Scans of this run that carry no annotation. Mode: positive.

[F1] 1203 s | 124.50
<x>55.0553 58.0648 59.0497 59.0725 60.0469 65.0382 72.0822 73.0655 77.0392 79.0566 91.0556 93.0368 93.0564 100.0785 107.0774 108.0843 109.0082 109.0802 114.0925 118.0870 121.0306 122.0984</x>
<y>75 371 621 141 99 358 150 114 103 75 130 106 91 84 84 95 75 81 83 1000 222 126</y>

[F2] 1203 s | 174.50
<x>57.0692 65.0376 73.0652 93.0690 102.0927 105.0689 107.0495 117.0605 133.0899 135.0446 135.1148 149.0253 150.0284 152.1467 156.0847 158.0967 158.1548 162.1119 163.0403 169.0878 170.0973 171.0813</x>
<y>103 93 118 169 140 94 111 110 102 250 167 567 135 116 94 238 1000 123 107 92 188 96</y>

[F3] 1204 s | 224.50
<x>69.0700 77.0395 91.0549 95.0856 117.0672 119.0851 121.1010 128.0598 141.0005 145.0997 149.0230 159.0658 163.0793 163.1449 177.0562 205.1591 206.1578 208.1674 214.0853 217.1059 219.1741 220.1841</x>
<y>147 110 139 216 106 145 163 123 188 166 1000 236 116 143 138 860 176 112 133 188 219 358</y>

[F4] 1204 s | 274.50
<x>149.0224 150.0252 205.0842 256.2974</x>
<y>1000 134 60 41</y>

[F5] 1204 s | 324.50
<x>147.0796 197.9277 199.1735 211.2031 215.0204 277.2203 281.2495 282.2662 284.2226 285.2425 291.2191 300.3498 301.1400 303.2442 304.2994 307.2253 308.2606 309.2426 310.3105 317.1104 321.2415 321.9060</x>
<y>310 1000 171 233 195 277 438 167 202 738 180 425 303 252 380 158 185 286 207 318 248 223</y>

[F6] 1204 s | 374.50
<x>96.9508 124.9840 149.0230 197.9287 199.9250 201.9234 313.2538 319.2609 323.8979 331.2654 332.2675 343.2616 345.2768 349.2769 350.2810 351.9339 353.9313 355.2679 357.2825 363.2827 371.2962 372.2986</x>
<y>149 147 455 177 822 213 174 217 206 1000 238 174 180 561 247 406 180 199 208 154 333 151</y>

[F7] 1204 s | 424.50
<x>223.1670 331.2638 345.2758 355.2610 371.2936 373.2840 387.3227 389.3380 391.3030 397.2999 399.2928 401.3197 403.3270 405.2402 405.3360 407.3339 409.2980 411.3163 413.3415 414.3358 419.3130 421.3330</x>
<y>418 318 284 382 555 377 418 979 464 296 255 383 646 292 642 586 353 344 1000 518 639 384</y>

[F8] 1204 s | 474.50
<x>281.2457 391.3391 403.3419 411.3241 413.3408 427.3216 429.3366 431.3516 432.3542 445.3292 446.3324 447.3448 448.3461 449.3618 450.3609 461.3238 463.3399 464.3537 465.3568 466.3353 467.3610 468.3629</x>
<y>374 349 359 463 539 460 820 635 316 1000 333 950 351 692 360 425 919 550 694 637 576 302</y>

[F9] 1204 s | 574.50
<x>550.3827 550.6232 551.3918 552.3936 553.4042 555.3600 556.3753 557.3770 559.3936 559.4697 560.4240 561.3287 561.4155 562.3270 563.2160 563.3325 565.3499 567.3404 568.3560 569.3105 571.3352 572.3466</x>
<y>721 258 867 488 256 370 267 373 682 343 588 411 633 629 312 440 471 1000 452 293 638 382</y>

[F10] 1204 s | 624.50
<x>184.0730 355.0724 600.4674 601.4062 603.4105 605.3573 607.3690 609.4290 610.1824 611.1860 611.3539 612.1819 613.1811 615.3566 615.4401 616.1772 617.4489 619.4052 619.4902 620.4915 621.4017 622.4200</x>
<y>245 626 292 258 318 439 290 531 1000 626 394 505 254 261 422 401 472 286 800 314 675 358</y>

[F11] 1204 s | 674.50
<x>184.0739 185.0764 429.0864 503.3068 616.1790 651.3969 652.4512 653.3309 655.3144 655.3875 656.3878 657.3764 658.4692 659.3923 661.3992 663.4307 664.4261 665.4238 666.4548 667.4517 668.4636 672.4941</x>
<y>1000 74 106 92 62 70 68 66 63 161 145 129 102 130 190 175 80 490 418 219 73 62</y>

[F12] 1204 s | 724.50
<x>184.0721 654.4183 655.4235 701.3950 703.4052 703.5715 704.4069 704.5696 705.4317 705.5431 706.5251 707.5121 709.4449 710.4424 711.4597 712.4597 713.4932 714.4976 715.5009 718.5638 721.4561 722.5002</x>
<y>531 189 87 95 82 125 99 88 133 86 71 73 758 350 269 139 1000 485 208 78 107 87</y>

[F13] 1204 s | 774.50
<x>184.0717 185.0745 737.4463 753.4763 758.5658 759.5690 760.5776 761.5844</x>
<y>394 47 50 40 1000 543 335 124</y>

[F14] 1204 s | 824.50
<x>184.0740 761.4622 763.4738 800.5459 804.5420 805.5168 805.5703 806.5652 807.5734 808.5796 809.5803 810.5948 811.5972 812.6185 813.5541 814.5414 815.5699 818.6063 819.6238 820.5297 821.5385 822.5366</x>
<y>676 88 86 99 279 95 111 740 487 743 550 1000 664 320 146 112 78 123 91 540 324 580</y>

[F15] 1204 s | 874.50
<x>489.3549 503.3125 509.2829 796.5216 799.5406 850.5527 852.5576 853.5352 853.6354 854.5612 855.5275 857.4734 858.5378 859.4994 860.4890 864.6108 865.6281 867.6230 868.5963 869.5827 870.4504 871.5518</x>
<y>389 333 336 653 340 435 385 402 387 338 1000 627 322 420 386 940 484 419 599 631 665 553</y>

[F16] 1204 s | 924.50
<x>466.3205 467.3229 481.3565 485.2115 487.3389 505.3223 525.2610 543.3099 557.2919 883.5366 906.2413 908.6601 910.5747 911.6622 912.6080 916.5444 917.4661 917.6108 918.6298 919.4927 921.4985 922.6883</x>
<y>563 409 543 487 461 584 539 424 509 405 528 1000 430 430 433 495 551 470 494 510 455 475</y>

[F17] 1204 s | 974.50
<x>467.3552 485.3248 489.3435 497.3260 501.2922 503.3108 504.3155 505.3326 519.3016 525.2759 527.3210 529.3204 541.2732 542.2936 547.2335 951.6178 952.9078 953.5888 959.5237 966.6818 970.5817 971.5287</x>
<y>492 449 726 495 526 944 723 1000 691 467 454 427 560 488 576 416 492 515 494 594 535 404</y>

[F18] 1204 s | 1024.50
<x>525.2700 529.3447 541.2646 543.3018 547.2193 547.3453 563.2099 565.2872 567.3485 585.2891 1001.5698 1005.6266 1008.6572 1009.5836 1010.7096 1011.5416 1012.7092 1013.6114 1015.6169 1017.6674 1019.6691 1022.6004</x>
<y>618 861 578 783 837 598 921 521 557 583 643 876 812 832 599 951 878 1000 955 860 673 603</y>

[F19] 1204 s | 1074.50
<x>557.2660 577.2194 597.3430 631.4391 1016.8293 1051.4998 1051.6862 1052.5587 1052.6942 1053.6508 1054.5929 1055.6447 1055.8431 1057.6611 1058.6053 1062.3508 1065.5715 1065.7035 1067.6021 1068.5778 1071.6440 1072.6138</x>
<y>517 502 474 489 513 523 815 473 498 893 838 500 734 576 577 1000 578 630 502 579 931 477</y>

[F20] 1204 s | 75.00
<x>51.0233 53.0016 53.0383 59.0486 60.0444 60.0547 61.0268 69.0431 70.0632</x>
<y>57 166 67 1000 158 43 113 145 60</y>

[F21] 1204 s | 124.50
<x>57.0702 58.0648 59.0504 59.0726 61.0633 65.0390 72.0809 73.0657 77.0393 79.0551 89.0598 91.0551 93.0606 106.0641 108.0804 109.0116 111.0841 114.0930 118.0886 119.0902 121.0326 122.0971</x>
<y>114 383 675 163 115 387 271 158 227 107 102 210 157 115 201 126 136 162 1000 105 360 205</y>

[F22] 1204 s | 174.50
<x>73.0652 79.0559 91.0549 93.0677 102.0907 107.0501 133.0630 135.0425 135.1040 147.0912 149.0237 150.0285 151.0969 152.1432 158.0982 158.1546 159.1566 162.1161 163.0390 163.1182 165.1235 170.0967</x>
<y>157 110 148 138 201 174 153 218 129 237 737 124 113 192 185 1000 112 121 243 117 113 145</y>

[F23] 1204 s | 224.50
<x>77.0374 93.0683 119.0856 121.0283 129.0681 131.0832 133.1016 137.0988 145.1025 149.0230 150.0274 155.0690 159.0648 163.1520 173.0821 194.0909 205.1581 206.1647 217.1087 217.1580 219.1785 220.1801</x>
<y>152 149 142 172 219 182 138 144 256 1000 187 157 138 131 187 128 693 287 171 240 285 266</y>

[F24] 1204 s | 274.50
<x>57.0687 149.0212 150.0244 205.0848 256.2994</x>
<y>42 1000 127 70 47</y>

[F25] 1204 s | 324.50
<x>81.0681 131.0839 135.1168 147.0802 169.0873 197.9276 277.2201 279.2248 281.2433 283.2651 285.2418 299.2650 300.3512 301.1424 303.2515 304.3006 305.2528 309.2399 312.3185 313.2309 314.3421 317.1122</x>
<y>201 193 210 465 230 1000 326 199 361 232 617 273 247 360 314 570 247 365 210 217 244 596</y>

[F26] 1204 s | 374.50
<x>124.9810 133.0993 149.0226 153.0142 163.0766 197.9262 199.9250 201.9213 313.2558 317.2505 319.2665 331.2639 332.2705 333.2804 341.0892 343.2555 349.2745 351.9309 355.2677 357.2829 368.3135 371.2953</x>
<y>203 192 582 171 172 189 927 416 252 216 247 1000 255 260 169 257 464 383 212 212 291 389</y>

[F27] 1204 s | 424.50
<x>223.1659 331.2632 345.2773 355.2627 371.2926 373.2728 375.3044 377.3376 387.3219 389.3377 391.2845 393.3057 397.2993 401.3167 403.3328 405.3371 407.3423 409.3037 411.3230 413.3400 414.3378 421.3298</x>
<y>425 309 323 485 569 301 325 297 469 1000 310 327 301 418 635 336 286 286 469 884 366 329</y>

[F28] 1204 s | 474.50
<x>281.2468 401.3389 403.3452 405.3372 411.3236 413.3409 414.3379 427.3217 429.3355 431.3499 433.3435 445.3311 447.3456 448.3464 449.3604 450.3601 459.3202 463.3397 464.3484 465.3578 466.3351 467.3646</x>
<y>339 354 333 343 487 502 321 497 855 702 314 773 958 374 789 322 359 1000 484 759 713 517</y>

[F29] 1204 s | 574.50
<x>473.3304 519.4084 533.3851 550.3859 550.6284 551.3847 552.3940 553.3562 555.3549 557.3718 559.3996 561.3137 561.4028 562.3259 563.3370 565.3550 567.3487 568.3647 569.3164 569.4008 571.3476 572.3429</x>
<y>237 279 240 599 237 1000 543 334 364 251 424 244 382 456 383 356 718 342 295 241 678 300</y>

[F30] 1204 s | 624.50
<x>355.0697 429.3218 600.4623 602.4063 603.4077 605.3419 605.4191 607.3791 607.4442 608.3887 609.4586 610.1833 611.1809 611.3575 612.1821 613.3384 615.4349 616.4354 617.4338 619.4786 620.4933 621.3938</x>
<y>646 333 289 324 392 304 432 412 271 302 281 1000 545 462 527 430 512 383 800 965 306 602</y>

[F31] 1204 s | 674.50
<x>184.0741 185.0755 341.0179 429.0912 503.3029 651.4761 652.3990 653.4567 655.4069 656.3926 657.3745 659.4155 660.4084 661.4105 662.4156 663.4235 664.4007 665.4272 666.4517 667.4576 668.4556 672.4916</x>
<y>1000 86 64 105 68 95 61 89 144 76 97 152 79 249 124 237 130 430 434 221 87 68</y>

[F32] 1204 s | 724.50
<x>184.0727 654.4291 701.4168 702.5195 703.4082 703.5783 704.4214 706.5432 707.4330 707.5388 709.4485 710.4450 711.4460 713.4951 714.4960 715.5003 716.5103 717.5511 718.5275 719.4431 721.4561 722.4981</x>
<y>830 198 125 133 178 149 172 187 167 119 895 360 182 1000 609 228 141 162 174 114 114 162</y>

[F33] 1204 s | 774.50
<x>184.0735 185.0777 737.4535 753.4714 758.5698 759.5720 760.5828 761.5851 762.5810 766.5612</x>
<y>403 52 46 44 1000 558 384 148 46 46</y>

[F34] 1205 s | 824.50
<x>184.0739 789.4738 800.5466 801.5224 804.5481 805.5689 806.5656 807.5659 808.5844 809.4761 809.5848 810.6002 811.5996 812.6027 812.6545 813.5815 814.5561 816.5987 817.5137 820.5290 821.5323 822.5404</x>
<y>806 93 147 112 337 262 989 511 947 125 563 1000 781 123 153 141 130 120 138 829 463 712</y>

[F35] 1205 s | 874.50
<x>678.4124 796.5242 798.5370 850.5571 851.5358 853.5782 854.5857 855.5397 856.4882 856.5723 857.0905 858.5723 859.5173 860.5256 864.6127 865.4949 865.6281 866.5302 869.5084 870.5095 870.6120 872.5665</x>
<y>499 635 421 468 655 501 1000 532 422 456 407 566 406 500 912 454 440 694 615 806 442 632</y>

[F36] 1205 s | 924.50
<x>466.3328 477.2802 481.3490 485.3192 501.2906 503.3159 525.2634 543.2967 547.2219 796.5093 797.5267 901.5220 906.2581 906.6741 907.2508 907.6868 908.6541 911.6296 912.5640 913.5627 918.5260 922.6657</x>
<y>593 664 476 399 420 665 396 709 422 469 410 478 676 1000 739 478 412 522 609 698 568 984</y>

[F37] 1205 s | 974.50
<x>487.3055 487.3409 489.3449 501.2997 503.3109 505.3253 511.3364 519.3069 523.2649 525.2829 531.2448 547.2523 951.5580 952.5248 953.6306 962.5408 964.5769 967.7227 968.6014 969.6245 972.5490 972.6502</x>
<y>458 730 526 740 846 795 483 525 858 759 621 575 593 639 591 568 502 427 1000 429 957 477</y>

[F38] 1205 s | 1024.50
<x>519.3042 521.3308 527.2961 529.3452 541.2828 543.2859 545.3154 546.3502 547.2269 547.3431 548.2261 549.2039 551.3178 557.2648 563.2128 565.2233 567.3066 585.2894 1003.6801 1009.5666 1010.5884 1013.6082</x>
<y>550 381 460 643 659 738 517 441 863 392 592 369 395 496 1000 426 375 394 433 532 467 468</y>

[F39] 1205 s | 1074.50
<x>542.2534 547.2274 563.2078 575.3815 587.3362 591.2332 713.4964 796.5420 1051.7241 1053.6445 1055.6361 1056.6509 1057.6185 1058.6799 1061.6379 1062.7152 1063.6562 1063.7213 1067.6189 1068.0061 1069.6786 1070.6431</x>
<y>559 562 729 644 534 583 719 544 742 874 808 750 620 562 1000 532 561 658 659 623 690 782</y>

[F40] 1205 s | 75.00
<x>53.0009 55.0535 59.0482 60.0486 61.0427 69.0435 70.0634</x>
<y>125 91 1000 52 43 140 76</y>

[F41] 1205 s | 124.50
<x>58.0652 59.0493 59.0722 65.0384 70.0648 72.0827 73.0638 77.0393 78.0346 91.0535 92.0511 93.0358 93.0559 106.0626 107.0713 108.0815 109.0735 114.0922 116.0705 118.0866 121.0304 122.0963</x>
<y>771 693 143 393 100 156 115 247 132 361 124 129 149 138 159 269 114 111 124 1000 340 220</y>

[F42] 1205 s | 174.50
<x>57.0698 65.0398 73.0670 91.0563 93.0651 102.0939 133.0646 135.0446 135.1066 143.0699 149.0236 150.0281 151.1099 156.0826 157.0904 158.0957 158.1543 162.1088 168.0834 169.0882 171.1001 172.1068</x>
<y>135 99 167 94 108 102 87 163 136 130 584 89 103 112 143 154 1000 203 115 105 87 186</y>

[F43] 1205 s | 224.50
<x>77.0394 91.0554 93.0723 95.0861 119.0870 121.0285 121.1005 131.0830 133.1004 141.0020 145.1025 149.0243 159.0648 177.0568 177.1287 199.1703 205.1608 206.1600 211.1693 217.1105 219.1752 220.1805</x>
<y>116 119 149 140 147 135 153 117 155 127 127 1000 262 182 140 123 926 137 120 177 224 293</y>

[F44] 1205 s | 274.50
<x>149.0240 150.0265 205.0859</x>
<y>1000 165 61</y>

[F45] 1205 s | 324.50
<x>81.0696 91.0540 95.0849 96.9504 124.9829 147.0804 197.9275 211.2067 277.2173 281.2479 285.2422 291.2392 293.8685 300.3589 303.2541 304.3035 307.2415 309.2480 312.3208 317.1135 321.2426 321.9046</x>
<y>137 151 167 274 149 203 1000 137 193 218 440 154 161 177 133 389 281 318 156 311 173 303</y>

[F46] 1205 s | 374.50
<x>96.9499 124.9816 149.0236 199.9256 201.9224 295.8701 313.2547 319.2672 323.9021 331.2654 332.2678 333.2816 343.2700 345.2742 347.2657 349.2751 350.2854 351.9316 353.9297 365.2769 368.2971 371.3019</x>
<y>212 283 523 891 244 176 225 257 220 1000 357 178 172 178 182 604 229 521 192 168 167 302</y>

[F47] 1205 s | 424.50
<x>223.1710 331.2662 345.2790 355.2650 371.2950 373.2793 375.3022 377.3385 387.3270 389.3429 391.2839 401.3126 403.3376 405.2483 405.3404 409.3128 411.3226 413.3418 414.3417 415.3395 419.3171 421.3326</x>
<y>642 562 378 629 747 614 350 448 439 568 566 479 719 382 400 348 645 1000 447 392 431 408</y>

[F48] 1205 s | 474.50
<x>281.2497 391.3416 409.3098 411.3305 413.3445 427.3228 429.3397 430.3441 431.3527 445.3346 446.3369 447.3509 448.3515 449.3653 450.3686 461.3245 463.3456 464.3531 465.3611 466.3374 467.3610 468.3711</x>
<y>406 346 305 487 570 443 890 297 756 792 329 1000 415 792 380 393 906 404 811 731 585 324</y>

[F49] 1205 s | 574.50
<x>279.2341 473.3332 501.3940 517.3955 519.4077 521.4169 533.3893 550.3893 551.3893 552.3969 553.4034 557.3874 558.3877 559.3894 559.4742 561.4068 562.3314 563.3450 567.3479 569.3329 571.3367 572.3599</x>
<y>301 348 365 369 610 315 373 773 965 579 451 477 307 620 357 463 425 374 1000 574 682 322</y>

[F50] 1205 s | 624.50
<x>355.0697 429.3232 600.4691 601.4777 602.4066 603.4156 605.4041 607.3649 608.4244 610.1847 611.1836 611.3608 612.1800 613.3450 615.4355 617.4179 618.4220 619.4149 619.4904 620.4935 621.3985 622.4149</x>
<y>794 259 286 260 304 319 538 426 306 974 647 479 456 265 567 527 292 342 714 403 1000 299</y>

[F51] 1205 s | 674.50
<x>184.0728 185.0764 341.0235 429.0894 600.4708 652.4710 654.4405 655.3906 657.3847 658.3984 659.3919 661.4033 662.4144 663.4238 664.4380 665.1901 665.4246 666.4471 667.4617 668.4237 671.3933 672.4865</x>
<y>1000 87 67 108 59 66 77 101 115 92 133 218 83 223 76 63 459 324 174 71 61 95</y>

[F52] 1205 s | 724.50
<x>184.0721 654.4205 701.4159 702.4680 703.4216 703.5726 704.4380 705.5640 706.5322 708.4814 709.4554 710.4563 711.4034 711.4731 712.4600 713.4927 714.4963 715.5074 716.5301 720.5085 721.4809 722.4908</x>
<y>1000 250 150 264 143 247 151 136 125 159 798 509 129 144 148 926 414 241 223 156 156 123</y>

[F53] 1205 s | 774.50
<x>184.0732 737.4500 758.5698 759.5747 760.5807 761.5878 766.5637</x>
<y>398 71 1000 536 347 144 56</y>

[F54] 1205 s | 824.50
<x>184.0723 761.4594 763.4667 800.5589 801.5161 804.5490 805.5553 806.5630 807.5662 808.5878 809.5894 810.6014 811.5273 811.6083 812.6013 813.5519 814.5590 815.6006 817.6373 820.5269 821.5344 822.5408</x>
<y>611 83 88 169 83 324 195 875 530 755 558 1000 105 641 140 100 169 77 73 635 371 669</y>

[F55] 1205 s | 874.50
<x>796.5164 850.6163 851.5533 854.5751 855.5560 856.4826 857.5325 858.5641 859.5310 862.5432 863.5869 864.5212 864.6387 865.6154 866.5116 867.5146 868.5874 869.5637 870.4849 870.5386 871.4672 872.5616</x>
<y>661 374 424 440 587 359 474 770 409 522 377 708 1000 477 575 411 360 905 379 412 379 609</y>

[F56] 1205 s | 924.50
<x>466.3314 469.2221 481.3522 487.3414 900.5729 902.4604 903.5444 905.5074 906.2458 906.6774 908.6573 910.5740 911.6503 912.5963 914.5323 916.5109 917.5928 918.5025 919.5401 921.6155 922.0320 922.6396</x>
<y>912 521 581 685 430 431 520 521 658 1000 684 500 453 521 501 456 681 591 687 525 665 458</y>

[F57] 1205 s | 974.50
<x>466.3293 485.3257 487.3181 489.3481 490.3651 501.2938 503.3260 505.3357 519.2950 525.2581 529.3438 541.2812 547.2388 796.5334 951.6110 952.6719 953.5148 953.5957 954.5922 957.6290 959.5447 970.5435</x>
<y>458 367 654 389 380 353 1000 510 391 477 361 430 487 314 283 385 284 329 342 400 314 474</y>

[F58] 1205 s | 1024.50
<x>503.3169 519.2975 525.2587 541.2895 543.2913 545.3151 546.3058 547.2334 547.3311 549.3218 562.3333 563.2105 575.2822 1003.5854 1005.5792 1007.6349 1010.6550 1013.5811 1015.6285 1017.6086 1018.6628 1021.4946</x>
<y>426 514 516 606 443 706 497 1000 360 483 476 845 498 505 394 374 413 679 375 451 492 526</y>

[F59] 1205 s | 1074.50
<x>504.3563 543.3045 563.2173 565.2720 591.2390 796.5244 1051.6135 1051.7123 1052.7568 1053.5248 1054.6953 1055.6138 1055.9122 1056.3215 1057.6083 1058.5399 1059.6622 1060.5680 1060.9071 1061.6128 1061.7169 1062.7386</x>
<y>393 393 488 503 625 682 593 498 569 1000 454 573 663 663 524 502 547 955 427 431 618 475</y>

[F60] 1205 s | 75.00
<x>53.0026 55.0518 58.0295 59.0480 60.0508 60.0795 61.0278 65.0379 69.0441 70.0638 72.0812</x>
<y>152 74 42 1000 84 51 81 81 174 78 41</y>

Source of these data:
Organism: Homo sapiens
Mass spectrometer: TripleTOF 5600+
Study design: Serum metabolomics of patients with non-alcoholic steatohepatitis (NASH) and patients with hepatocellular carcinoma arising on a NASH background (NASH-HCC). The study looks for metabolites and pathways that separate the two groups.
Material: serum
Clinical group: NASH without carcinoma
Method: SWATH positive mode
Data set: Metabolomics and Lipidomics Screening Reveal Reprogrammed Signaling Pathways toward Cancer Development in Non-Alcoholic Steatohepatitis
